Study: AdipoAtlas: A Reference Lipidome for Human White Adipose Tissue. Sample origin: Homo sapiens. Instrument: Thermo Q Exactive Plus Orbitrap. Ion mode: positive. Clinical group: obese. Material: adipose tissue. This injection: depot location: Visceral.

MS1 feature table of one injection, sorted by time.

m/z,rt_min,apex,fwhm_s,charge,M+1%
144.982,41.92,2.1e7,16,-,-
146.980,41.92,9.6e6,6,-,-
100.076,41.95,4.4e6,2,-,-
145.017,41.95,2.4e6,8,-,-
158.027,41.98,3.0e7,5,-,-
226.952,41.98,4.6e6,32,-,-
141.000,41.99,9.5e6,9,-,-
105.954,42.00,2.2e6,7,-,-
146.980,42.01,9.2e6,7,-,-
100.076,42.02,4.9e6,4,-,-
214.095,42.02,2.4e6,24,-,-
214.085,42.05,2.3e6,9,-,-
158.027,42.06,3.0e7,7,-,-
149.023,42.07,3.3e6,7,-,-
177.055,42.07,2.1e6,10,-,-
105.954,42.08,2.1e6,4,-,-
103.956,42.09,5.0e6,3,-,-
100.076,42.10,4.7e6,5,-,-
159.011,42.10,2.7e6,30,-,-
146.980,42.14,9.6e6,5,-,-
103.956,42.15,5.0e6,6,-,-
141.000,42.18,9.0e6,7,-,-
100.076,42.18,4.9e6,7,1,11
214.095,42.18,2.3e6,8,1,9
214.084,42.18,2.3e6,13,-,-
158.027,42.21,3.0e7,7,-,-
177.055,42.22,2.2e6,17,-,-
144.982,42.24,2.2e7,17,-,-
149.023,42.27,3.5e6,8,-,-
214.085,42.28,2.2e6,7,-,-
158.027,42.30,2.8e7,3,1,7
103.956,42.31,4.9e6,3,-,-
105.954,42.31,2.5e6,12,-,-
214.095,42.32,2.7e6,10,1,10
103.956,42.36,5.2e6,4,-,-
105.954,42.36,2.5e6,4,-,-
146.980,42.37,9.8e6,20,-,-
212.074,42.40,2.7e6,187,-,-
158.027,42.40,3.1e7,4,-,-
141.000,42.40,9.2e6,13,-,-
214.095,42.41,2.4e6,4,-,-
100.076,42.42,4.7e6,7,-,-
158.027,42.43,2.9e7,2,-,-
214.084,42.44,2.7e6,15,-,-
158.027,42.45,2.7e7,4,-,-
144.982,42.45,2.1e7,5,-,-
105.954,42.45,2.3e6,9,-,-
100.076,42.46,4.7e6,4,-,-
226.952,42.46,3.9e6,6,-,-
125.986,42.48,2.0e6,88,-,-
158.027,42.52,2.8e7,5,-,-
214.095,42.52,2.7e6,7,1,9
149.023,42.53,3.3e6,7,-,-
214.085,42.53,2.4e6,14,-,-
146.980,42.54,9.8e6,15,1,5
100.076,42.54,4.8e6,4,-,-
158.027,42.55,3.0e7,5,-,-
144.982,42.55,2.2e7,4,-,-
141.000,42.55,9.2e6,7,-,-
103.956,42.55,5.6e6,11,-,-
105.954,42.56,2.5e6,9,-,-
214.085,42.56,2.4e6,7,-,-
177.055,42.56,2.4e6,10,-,-
100.076,42.63,4.9e6,10,-,-
226.951,42.65,4.2e6,4,-,-
158.027,42.65,2.9e7,5,-,-
145.017,42.67,2.5e6,80,-,-
149.023,42.68,3.3e6,5,-,-
214.084,42.68,2.2e6,15,-,-
177.055,42.68,2.0e6,6,-,-
226.951,42.70,4.5e6,20,-,-
212.074,42.71,2.6e6,21,-,-
141.000,42.72,9.1e6,9,-,-
159.011,42.74,3.2e6,9,-,-
158.027,42.76,2.8e7,6,-,-
105.954,42.76,2.2e6,5,-,-
177.055,42.77,2.3e6,11,-,-
164.013,42.80,3.1e6,43,-,-
100.076,42.85,4.7e6,7,-,-
214.084,42.85,2.5e6,10,-,-
158.027,42.85,3.0e7,5,-,-
236.072,42.85,6.6e6,1171,-,-
103.956,42.85,5.3e6,12,-,-
149.023,42.85,3.2e6,7,-,-
214.095,42.86,2.8e6,19,-,-
144.982,42.89,2.2e7,4,-,-
149.023,42.91,3.1e6,5,-,-
100.076,42.92,4.7e6,9,-,-
214.085,42.94,3.2e6,10,-,-
158.027,42.95,3.0e7,5,-,-
149.023,42.96,3.3e6,3,-,-
214.095,42.99,2.8e6,17,1,11
146.980,43.00,1.1e7,24,1,5
164.013,43.00,3.0e6,25,-,-
105.954,43.00,2.5e6,12,-,-
338.342,43.01,5.8e6,1330,-,-
100.076,43.04,4.5e6,2,-,-
144.982,43.05,2.1e7,6,1,5
100.076,43.05,4.9e6,12,-,-
199.189,43.05,2.7e6,126,1,7
149.023,43.07,3.2e6,4,-,-
214.084,43.07,2.3e6,11,-,-
159.030,43.07,2.1e6,20,-,-
100.076,43.09,4.4e6,3,-,-
159.011,43.10,2.7e6,21,-,-
226.951,43.13,4.2e6,15,-,-
141.000,43.14,8.6e6,7,-,-
158.027,43.17,2.9e7,6,-,-
103.956,43.17,5.5e6,14,-,-
105.954,43.17,2.6e6,11,-,-
100.076,43.21,4.6e6,9,-,-
105.954,43.24,2.4e6,4,-,-
149.023,43.25,3.7e6,13,-,-
158.027,43.28,2.9e7,7,-,-
144.982,43.29,2.3e7,5,1,5
226.951,43.29,4.1e6,7,-,-
164.013,43.29,2.8e6,4,-,-
214.084,43.33,2.7e6,21,-,-
100.076,43.34,4.4e6,2,-,-
158.027,43.36,3.1e7,4,1,7
144.982,43.36,2.2e7,8,-,-
105.954,43.36,2.5e6,8,-,-
212.074,43.36,2.6e6,33,-,-
141.000,43.37,9.2e6,21,-,-
226.951,43.37,4.0e6,5,-,-
100.076,43.38,4.6e6,3,-,-
100.076,43.42,4.6e6,5,-,-
146.980,43.42,9.6e6,2,-,-
105.954,43.42,2.6e6,13,-,-
149.023,43.43,3.2e6,3,-,-
177.055,43.43,2.4e6,15,-,-
226.951,43.46,4.4e6,3,-,-
159.011,43.46,2.8e6,18,-,-
158.027,43.47,2.8e7,4,-,-
103.956,43.47,5.2e6,5,-,-
144.982,43.48,2.3e7,9,-,-
125.986,43.48,2.1e6,36,-,-
146.980,43.49,1.0e7,8,1,5
214.085,43.49,2.6e6,17,-,-
226.952,43.53,4.0e6,12,-,-
145.017,43.56,2.6e6,58,-,-
214.085,43.56,2.5e6,20,-,-
100.076,43.57,4.8e6,5,-,-
144.982,43.59,2.1e7,2,-,-
158.027,43.61,3.0e7,5,1,7
149.023,43.61,3.3e6,14,-,-
103.956,43.63,5.4e6,6,-,-
177.055,43.63,2.0e6,9,-,-
214.095,43.65,2.9e6,32,-,-
105.954,43.66,2.4e6,3,-,-
214.095,43.69,2.6e6,18,-,-
100.076,43.70,4.6e6,10,-,-
158.027,43.72,3.0e7,5,1,7
158.027,43.74,3.0e7,4,1,7
144.982,43.74,2.3e7,8,1,5
177.055,43.74,2.0e6,3,-,-
100.076,43.77,4.8e6,3,-,-
105.954,43.79,2.5e6,5,-,-
212.074,43.80,2.6e6,20,-,-
159.011,43.80,2.9e6,4,-,-
141.000,43.81,9.2e6,15,-,-
103.956,43.81,5.6e6,13,-,-
226.951,43.81,4.3e6,11,-,-
100.076,43.82,4.4e6,2,-,-
102.128,43.83,1.1e8,3,-,-
100.076,43.85,4.3e6,2,-,-
158.027,43.87,3.0e7,7,-,-
141.000,43.87,8.6e6,5,-,-
214.084,43.87,2.9e6,6,-,-
212.074,43.87,2.4e6,3,-,-
144.982,43.89,2.2e7,3,-,-
100.076,43.89,5.0e6,2,-,-
177.055,43.89,2.1e6,13,-,-
149.023,43.92,3.3e6,20,-,-
100.076,43.93,5.1e6,9,-,-
105.954,43.93,2.8e6,11,-,-
159.011,43.95,2.6e6,4,-,-
105.954,43.99,2.3e6,4,-,-
214.084,44.00,2.6e6,9,-,-
144.982,44.02,2.2e7,2,-,-
103.956,44.02,5.7e6,15,-,-
226.951,44.03,4.6e6,8,-,-
146.980,44.04,1.0e7,6,-,-
158.027,44.06,2.9e7,3,-,-
212.074,44.06,2.8e6,57,-,-
144.982,44.06,2.3e7,4,-,-
149.023,44.06,3.3e6,4,-,-
177.055,44.06,2.2e6,7,-,-
226.951,44.08,4.0e6,5,-,-
214.084,44.11,2.4e6,13,-,-
144.982,44.12,2.3e7,9,-,-
158.027,44.13,3.1e7,6,-,-
105.954,44.13,2.7e6,5,-,-
164.013,44.16,3.3e6,86,-,-
214.095,44.16,2.6e6,21,-,-
214.085,44.19,2.8e6,16,-,-
214.085,44.19,2.4e6,4,-,-
100.076,44.20,5.0e6,14,-,-
144.982,44.25,2.3e7,5,-,-
146.980,44.25,1.0e7,8,1,6
103.956,44.25,5.4e6,6,-,-
105.954,44.25,2.6e6,9,-,-
214.084,44.25,2.6e6,10,-,-
158.027,44.26,2.9e7,4,-,-
149.023,44.27,3.3e6,7,1,14
177.055,44.27,2.1e6,11,-,-
159.011,44.29,2.8e6,9,-,-
158.027,44.31,3.0e7,5,1,5
125.986,44.31,2.0e6,13,-,-
105.954,44.32,2.4e6,4,-,-
146.980,44.33,1.1e7,6,-,-
226.951,44.34,4.5e6,11,-,-
144.982,44.35,2.3e7,6,-,-
214.085,44.36,2.0e6,7,-,-
158.027,44.38,3.0e7,4,-,-
103.956,44.38,5.9e6,9,-,-
125.986,44.40,2.0e6,8,-,-
149.023,44.41,3.4e6,5,-,-
159.011,44.41,2.6e6,4,-,-
226.951,44.42,4.0e6,5,-,-
158.027,44.43,2.9e7,4,-,-
105.954,44.47,2.7e6,9,-,-
100.076,44.48,4.8e6,17,-,-
226.951,44.48,4.1e6,11,-,-
215.089,44.51,3.0e6,23,-,-
146.980,44.51,1.1e7,4,-,-
214.095,44.54,2.6e6,25,-,-
177.055,44.54,2.2e6,16,-,-
144.982,44.55,2.4e7,10,-,-
146.980,44.55,1.1e7,4,-,-
105.954,44.59,2.8e6,8,-,-
215.089,44.61,2.5e6,3,-,-
144.982,44.63,2.1e7,2,-,-
214.084,44.63,2.5e6,20,-,-
102.128,44.63,1.1e8,2,1,7
159.011,44.63,2.8e6,11,-,-
105.954,44.65,2.8e6,5,-,-
149.023,44.66,3.3e6,16,-,-
141.000,44.67,8.8e6,4,-,-
103.956,44.67,6.1e6,13,-,-
214.095,44.67,2.6e6,7,-,-
144.982,44.68,2.3e7,5,-,-
158.027,44.72,2.9e7,9,1,6
177.055,44.72,2.0e6,5,-,-
146.980,44.73,1.0e7,2,-,-
144.982,44.76,2.3e7,6,-,-
146.980,44.76,1.1e7,4,-,-
105.954,44.77,2.4e6,4,-,-
164.013,44.78,2.9e6,14,-,-
159.011,44.78,2.4e6,10,-,-
149.023,44.79,3.1e6,3,-,-
100.076,44.80,4.9e6,5,-,-
105.954,44.80,2.7e6,4,-,-
214.095,44.80,2.4e6,7,-,-
100.076,44.83,4.7e6,6,-,-
144.982,44.85,2.3e7,7,-,-
212.074,44.86,2.4e6,2,-,-
214.095,44.86,2.3e6,6,-,-
149.023,44.88,3.4e6,7,-,-
214.085,44.88,2.6e6,15,-,-
177.055,44.88,2.1e6,13,-,-
199.189,44.89,2.5e6,15,1,9
146.980,44.89,1.1e7,2,-,-
226.952,44.89,4.4e6,23,-,-
146.980,44.90,1.2e7,19,-,-
105.954,44.90,2.6e6,5,-,-
159.011,44.93,2.7e6,11,-,-
158.027,44.95,2.9e7,4,-,-
103.956,44.95,6.0e6,15,-,-
214.085,44.96,3.0e6,14,-,-
214.095,44.97,2.8e6,19,-,-
145.017,44.97,2.7e6,71,-,-
105.954,44.98,2.8e6,6,-,-
141.000,45.00,9.3e6,20,-,-
226.952,45.06,4.2e6,9,-,-
149.023,45.08,3.3e6,7,-,-
214.085,45.08,2.9e6,15,-,-
105.954,45.08,2.7e6,3,-,-
158.027,45.08,3.0e7,5,-,-
141.000,45.08,9.4e6,4,-,-
177.055,45.10,2.1e6,6,-,-
144.982,45.11,2.3e7,7,-,-
100.076,45.11,4.8e6,6,-,-
149.023,45.15,3.3e6,3,-,-
159.011,45.16,2.4e6,2,-,-
144.982,45.19,2.3e7,6,-,-
100.076,45.19,4.9e6,6,-,-
102.128,45.21,1.1e8,2,-,-
214.085,45.24,2.6e6,7,-,-
103.956,45.25,5.3e6,3,-,-
158.027,45.26,2.9e7,6,-,-
226.952,45.26,4.2e6,9,-,-
149.023,45.26,3.4e6,6,-,-
214.095,45.26,2.5e6,12,-,-
141.000,45.28,9.1e6,8,-,-
214.084,45.28,2.7e6,11,-,-
144.982,45.30,2.3e7,4,-,-
146.980,45.30,1.1e7,16,-,-
103.956,45.33,5.8e6,6,-,-
100.076,45.33,4.8e6,10,-,-
105.954,45.33,2.7e6,5,-,-
164.013,45.35,3.3e6,30,-,-
149.023,45.37,3.3e6,7,-,-
214.085,45.38,2.4e6,12,-,-
214.085,45.38,2.3e6,11,-,-
212.074,45.39,2.6e6,33,-,-
177.055,45.39,2.3e6,13,-,-
103.956,45.40,5.5e6,6,-,-
144.982,45.43,2.3e7,3,-,-
158.027,45.45,2.8e7,2,-,-
103.956,45.46,5.3e6,3,-,-
100.076,45.46,4.9e6,11,-,-
105.954,45.46,2.5e6,4,-,-
146.980,45.48,1.1e7,6,-,-
158.027,45.49,2.8e7,4,-,-
144.982,45.49,2.3e7,5,-,-
214.084,45.49,2.5e6,12,-,-
177.055,45.49,2.1e6,6,-,-
103.956,45.53,6.1e6,10,-,-
144.982,45.56,2.3e7,6,-,-
146.980,45.56,1.1e7,4,-,-
159.030,45.56,2.2e6,15,-,-
149.023,45.57,3.5e6,15,-,-
226.951,45.59,4.2e6,4,-,-
214.095,45.59,2.5e6,10,-,-
164.013,45.61,3.4e6,8,-,-
100.076,45.62,4.6e6,8,-,-
158.027,45.65,2.9e7,7,1,6
146.980,45.65,1.1e7,4,-,-
141.000,45.65,9.4e6,13,-,-
105.954,45.65,2.7e6,11,-,-
226.951,45.66,4.3e6,4,-,-
144.982,45.66,2.2e7,5,-,-
214.084,45.66,2.8e6,19,-,-
105.954,45.70,2.6e6,2,-,-
144.982,45.71,2.4e7,4,-,-
158.027,45.72,2.8e7,3,-,-
214.095,45.72,2.4e6,6,-,-
100.076,45.73,4.9e6,3,-,-
164.013,45.74,3.4e6,26,-,-
159.011,45.74,2.7e6,10,-,-
146.980,45.76,1.1e7,8,-,-
149.023,45.78,3.4e6,15,-,-
158.027,45.78,2.9e7,2,-,-
214.095,45.79,2.4e6,9,1,9
105.954,45.81,2.8e6,10,-,-
103.956,45.82,6.3e6,5,-,-
146.980,45.85,1.2e7,4,-,-
141.000,45.85,9.0e6,7,-,-
177.055,45.85,2.4e6,5,-,-
100.076,45.87,4.7e6,6,-,-
144.982,45.88,2.5e7,11,-,-
103.956,45.88,6.0e6,3,-,-
158.027,45.90,3.0e7,10,-,-
105.954,45.91,2.5e6,2,-,-
146.980,45.92,1.1e7,2,-,-
214.085,45.92,2.4e6,9,-,-
149.023,45.95,3.2e6,4,-,-
158.027,45.98,2.9e7,7,-,-
100.076,45.98,4.5e6,5,-,-
214.095,46.00,2.7e6,12,1,11
103.956,46.01,5.6e6,3,-,-
100.076,46.02,5.1e6,8,-,-
214.084,46.03,2.6e6,9,-,-
105.954,46.03,2.6e6,8,-,-
145.017,46.04,2.8e6,30,-,-
149.023,46.06,3.2e6,5,-,-
159.030,46.07,2.3e6,15,-,-
214.095,46.08,2.4e6,9,-,-
144.982,46.09,2.1e7,3,-,-
214.085,46.09,2.4e6,9,-,-
158.027,46.10,3.1e7,5,-,-
141.000,46.10,9.1e6,9,-,-
102.128,46.14,1.1e8,2,-,-
146.980,46.16,1.1e7,8,1,6
158.027,46.18,2.7e7,3,1,7
146.980,46.19,1.1e7,5,1,6
212.074,46.19,2.6e6,62,-,-
159.011,46.20,3.0e6,7,-,-
105.954,46.23,2.5e6,4,-,-
144.982,46.23,2.4e7,8,-,-
214.084,46.26,2.8e6,10,-,-
141.000,46.27,9.3e6,14,-,-
226.951,46.28,4.0e6,2,-,-
177.055,46.28,2.2e6,18,-,-
125.986,46.28,2.0e6,2,-,-
149.023,46.29,3.4e6,17,-,-
164.013,46.30,3.5e6,4,-,-
145.017,46.30,2.7e6,34,-,-
146.980,46.35,1.1e7,11,1,5
103.956,46.35,6.5e6,6,-,-
105.954,46.35,3.1e6,12,-,-
177.055,46.36,2.2e6,12,-,-
144.982,46.38,2.5e7,7,-,-
100.076,46.38,5.0e6,15,-,-
149.023,46.42,3.1e6,3,-,-
158.027,46.42,3.0e7,3,-,-
214.084,46.43,2.7e6,19,-,-
100.076,46.45,4.6e6,6,-,-
146.980,46.47,1.2e7,7,-,-
